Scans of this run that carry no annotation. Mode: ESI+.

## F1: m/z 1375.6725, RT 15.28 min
**very strong [above 50% of base peak]** 381.1768,494.2610,1100.5605,1164.5587
**strong [15-50%]** 155.0816,181.0972,213.1234,227.1027,245.0955,335.1713,340.1867,353.1819,382.1801,466.2661,467.2693,495.2643,606.3036,607.3069,671.3052,739.3526,987.4764,1072.5656,1099.5570,1101.5638,1165.5634,1312.6771,1313.6802
**medium [4-15%]** 279.1452,284.1241,336.1747,398.2034,670.3016,674.3508,738.3491,1051.4749,1136.5641

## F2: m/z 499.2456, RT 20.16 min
**very strong [above 50% of base peak]** 57.0706,137.0597,175.1118
**strong [15-50%]** 251.0678
**medium [4-15%]** 119.0493,138.0631,176.1151,193.1223,218.9677,499.2451
**weak [below 4%]** 107.0494,218.9663,249.1849,303.3299

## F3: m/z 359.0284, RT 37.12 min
**very strong [above 50% of base peak]** 91.0579
**strong [15-50%]** 73.0474,92.0574,93.0547,219.0811,219.0833,219.0878,287.0065,288.0061
**medium [4-15%]** 92.0612,219.0793,219.0849,219.0865,219.0890,219.0905,286.0091,288.0099,289.0034,303.3308,359.0283
**weak [below 4%]** 74.0508,89.9133,116.0484,241.1433,268.9960,271.9747,272.9171,285.0097,287.0086,305.0172,306.0166,306.0206,316.0198,318.8898,327.1965,333.0981

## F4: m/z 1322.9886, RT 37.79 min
**very strong [above 50% of base peak]** 219.0265,1322.9882
**strong [15-50%]** 219.0249,303.3295,1089.9711,1189.9650
**medium [4-15%]** 129.1024,146.8860,233.9801,242.1863,247.9326,250.9122,276.2792,336.7514,347.9550,419.0405,500.8629,565.5070,625.9729,734.6683,745.7554,765.9500,771.8689,792.2470,804.4958,837.4672,877.9627,901.7194,904.2870,1069.4956,1133.0330,1292.1329,1294.6376,1299.0330,1310.6620,1311.9288

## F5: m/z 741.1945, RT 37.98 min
**very strong [above 50% of base peak]** 91.0578,167.0555,299.0616
**strong [15-50%]** 239.0949,344.9763,359.0283
**medium [4-15%]** 73.0474,149.0449,221.0844,225.0428,281.0510,285.0096,300.0611,303.3298,355.0697,360.0276,415.0363
**weak [below 4%]** 92.0574,93.0371,168.0550,226.0422,300.0648,324.9865,341.0176,342.9970

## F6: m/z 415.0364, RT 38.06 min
**very strong [above 50% of base peak]** 91.0578,344.9763
**strong [15-50%]** 73.0474
**medium [4-15%]** 303.3294,345.9758,415.0365
**weak [below 4%]** 92.0574,93.0371,114.0736,326.9654,345.9796,399.0051

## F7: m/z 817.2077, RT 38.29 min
**very strong [above 50% of base peak]** 91.0578
**strong [15-50%]** 73.0474,167.0554,219.0290,225.0427,239.0948,285.0095,299.0614,300.0611,303.3300,355.0695,359.0280
**medium [4-15%]** 74.0970,92.0574,149.0448,219.0275,221.0842,226.0423,240.0944,281.0510,286.0089,287.0063,300.0649,301.0583,304.0193,344.9761,345.9757,346.9731,356.0692,357.0665,360.0277,418.9946,419.9945
**weak [below 4%]** 241.0917,303.0199,330.6856

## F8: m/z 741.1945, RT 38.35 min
**very strong [above 50% of base peak]** 91.0579,167.0555,299.0617
**strong [15-50%]** 73.0475,217.0094,217.0115,217.0179,217.0192,239.0950,300.0614,344.9765,359.0284
**medium [4-15%]** 92.0574,149.0450,168.0551,169.0524,217.0132,217.0148,217.0164,217.0204,221.0846,225.0430,226.0425,240.0945,240.0984,281.0511,285.0096,300.0649,301.0585,303.3288,303.3316,345.9760,346.9732,360.0280,361.0251,415.0366

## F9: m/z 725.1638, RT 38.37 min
**very strong [above 50% of base peak]** 91.0579,167.0555,299.0617
**strong [15-50%]** 73.0474,149.0450,219.0304,225.0430,239.0950,300.0612,301.0585,344.9762,359.0284,360.0280
**medium [4-15%]** 92.0575,168.0551,169.0524,219.0288,221.0844,240.0945,240.0982,241.0916,281.0511,285.0097,300.0649,303.3311,345.9760,346.9732,355.0698,361.0250,415.0368,416.0360,418.9951
**weak [below 4%]** 168.0589,286.0091,301.0646,341.0177

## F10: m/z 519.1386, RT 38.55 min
**very strong [above 50% of base peak]** 91.0579,167.0555,219.0310,299.0616,300.0612,301.0585
**strong [15-50%]** 73.0474,149.0449,168.0551,219.0296,219.0331,223.0637,225.0429,300.0650,303.3294,344.9763,345.9760
**medium [4-15%]** 92.0574,92.0612,93.0547,150.0445,168.0589,169.0523,234.7907,239.0949,281.0510,283.0302,345.9788,346.9731,359.0284,360.0277,367.3015,377.2562,416.0362,418.9265,468.5337

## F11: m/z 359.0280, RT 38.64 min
**very strong [above 50% of base peak]** 91.0579
**strong [15-50%]** 73.0474,92.0574,93.0547,218.2047,218.2099,218.2112,288.0060
**medium [4-15%]** 75.0443,92.0612,218.2027,218.2083,218.2124,218.2138,286.0091,287.0063,288.0099,289.0033,303.3301
**weak [below 4%]** 62.0902,69.9756,74.0470,74.0507,80.9213,97.0653,114.0737,148.8474,174.9648,205.9099,221.1737,285.0096,299.1640,306.0164,309.7524,321.3937

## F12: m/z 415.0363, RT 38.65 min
**very strong [above 50% of base peak]** 91.0578,344.9763
**strong [15-50%]** 73.0474
**medium [4-15%]** 219.0289,219.0305,345.9758,415.0366
**weak [below 4%]** 93.0371,303.3310,326.9655,345.9796

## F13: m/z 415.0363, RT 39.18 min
**very strong [above 50% of base peak]** 91.0579,344.9764
**strong [15-50%]** 73.0474
**medium [4-15%]** 303.3309,345.9759,415.0365
**weak [below 4%]** 92.0612,114.0737,345.9794,399.0053

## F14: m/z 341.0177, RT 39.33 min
**very strong [above 50% of base peak]** 91.0579
**strong [15-50%]** 73.0474
**medium [4-15%]** 217.0886,285.0096,299.0617,324.9864
**weak [below 4%]** 92.0575,92.0612,114.0737,217.0863,217.0951,217.0964,217.0976,300.0613,303.3293

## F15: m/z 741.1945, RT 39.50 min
**very strong [above 50% of base peak]** 91.0579,167.0555,299.0616
**strong [15-50%]** 73.0474,239.0949,300.0611,300.0650,301.0585,303.3288,344.9763,346.9729,359.0283,361.0250
**medium [4-15%]** 92.0611,149.0449,168.0550,168.0588,169.0523,221.0845,225.0429,226.0425,227.0397,241.0917,283.0305,285.0096,303.0201,303.3316,345.0013,355.0696,360.0276,360.0313,453.3729,718.7410,718.7517,718.7609,718.7687

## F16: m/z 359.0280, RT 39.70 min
**very strong [above 50% of base peak]** 91.0579
**strong [15-50%]** 73.0474,92.0574,93.0547,287.0065,288.0060
**medium [4-15%]** 92.0612,288.0098,289.0033,303.3282,303.3310
**weak [below 4%]** 52.0574,53.0844,54.9259,68.0755,74.0470,75.0442,111.0379,114.0737,114.8565,118.9024,125.9013,148.1481,194.9380,243.2789,269.9954,271.9751,285.0094,286.0093,286.0129,288.0134,290.0027,305.0169,306.0162,317.6870,336.8007

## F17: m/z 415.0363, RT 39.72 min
**very strong [above 50% of base peak]** 91.0579,344.9763
**strong [15-50%]** 73.0474
**medium [4-15%]** 219.0339,219.0358,345.9759,415.0365
**weak [below 4%]** 92.0574,92.0612,114.0737,219.0327,303.3289,326.9657,345.9798,399.0052

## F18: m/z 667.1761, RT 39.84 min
**very strong [above 50% of base peak]** 91.0579,219.0348,359.0282
**strong [15-50%]** 167.0555,219.0332,225.0428,239.0949,303.3295,360.0278
**medium [4-15%]** 73.0474,92.1076,118.9834,165.1304,275.1053,276.7466,282.1763,285.0096,299.0615,299.7686,299.8224,332.3587,341.0177,344.0199,354.6562,355.0696,367.0715,375.3999,401.7771,418.7597,442.1726,514.4280,516.6877,524.2556,524.2618,538.0168,619.3760

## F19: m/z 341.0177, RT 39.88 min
**very strong [above 50% of base peak]** 91.0579
**strong [15-50%]** 73.0474
**medium [4-15%]** 217.0861,299.0617,324.9865
**weak [below 4%]** 92.0574,114.0737,116.0529,217.0839,217.0926,217.0939,217.0951,285.0096,300.0612,303.3309,341.0175

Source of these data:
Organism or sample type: Vipera
Instrument: Q Exactive HF
Study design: Top-down proteomics of venoms from twelve Turkish viper species. Each venom was analysed native and after reduction with TCEP to characterise venom proteoforms including disulfide-bonded ones.
Preparation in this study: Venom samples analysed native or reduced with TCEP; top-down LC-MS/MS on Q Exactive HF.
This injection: material: venom; treatment: reduced with TCEP
Study: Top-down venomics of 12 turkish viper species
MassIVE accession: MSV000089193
